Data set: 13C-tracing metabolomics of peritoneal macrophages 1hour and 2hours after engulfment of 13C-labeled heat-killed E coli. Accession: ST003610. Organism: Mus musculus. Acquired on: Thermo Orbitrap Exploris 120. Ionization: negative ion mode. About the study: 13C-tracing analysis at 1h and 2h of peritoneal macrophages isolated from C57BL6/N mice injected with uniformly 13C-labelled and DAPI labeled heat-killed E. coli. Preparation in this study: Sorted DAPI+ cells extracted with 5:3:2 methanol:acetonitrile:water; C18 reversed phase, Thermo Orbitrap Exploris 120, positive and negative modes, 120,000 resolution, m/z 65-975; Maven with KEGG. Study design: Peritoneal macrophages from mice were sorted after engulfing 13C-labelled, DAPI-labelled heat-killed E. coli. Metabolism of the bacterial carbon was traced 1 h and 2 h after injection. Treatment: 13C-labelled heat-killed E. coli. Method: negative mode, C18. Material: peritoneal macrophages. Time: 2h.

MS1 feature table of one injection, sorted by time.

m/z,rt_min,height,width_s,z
828.570,3.71,2.7e5,5,1
401.130,3.71,2.7e5,2,-
710.471,3.71,2.7e5,2,-
770.529,3.71,2.7e5,3,-
868.607,3.71,2.6e5,3,1
820.543,3.71,2.4e5,4,-
389.324,3.71,2.2e5,6,-
773.634,3.71,2.1e5,9,-
263.950,3.71,1.9e5,4,-
778.557,3.71,1.8e5,4,-
145.051,3.71,1.8e5,4,-
118.970,3.71,1.7e5,4,-
85.283,3.71,1.7e5,12,-
728.560,3.71,1.6e5,7,-
797.493,3.71,1.5e5,2,-
773.532,3.71,1.4e5,14,-
215.093,3.71,1.3e5,4,-
81.949,3.71,1.3e5,4,-
161.046,3.71,1.3e5,5,-
259.119,3.71,1.2e5,3,-
876.505,3.71,1.2e5,2,-
848.542,3.71,1.1e5,3,-
201.077,3.71,9.5e4,3,-
169.016,3.71,9.5e4,2,-
227.041,3.71,9.4e4,5,-
611.329,3.71,9.3e4,5,-
852.574,3.71,9.2e4,2,-
857.675,3.71,8.9e4,2,-
116.035,3.71,8.6e4,1,-
300.098,3.71,7.8e4,2,-
871.691,3.72,5.1e5,2,1
617.482,3.72,4.7e5,3,1
802.559,3.72,4.7e5,3,1
425.186,3.72,4.5e5,7,1
101.024,3.72,4.0e5,6,-
389.292,3.72,3.9e5,6,-
187.098,3.72,3.6e5,3,-
375.070,3.72,3.4e5,3,-
824.498,3.72,3.2e5,3,1
240.077,3.72,2.6e5,15,-
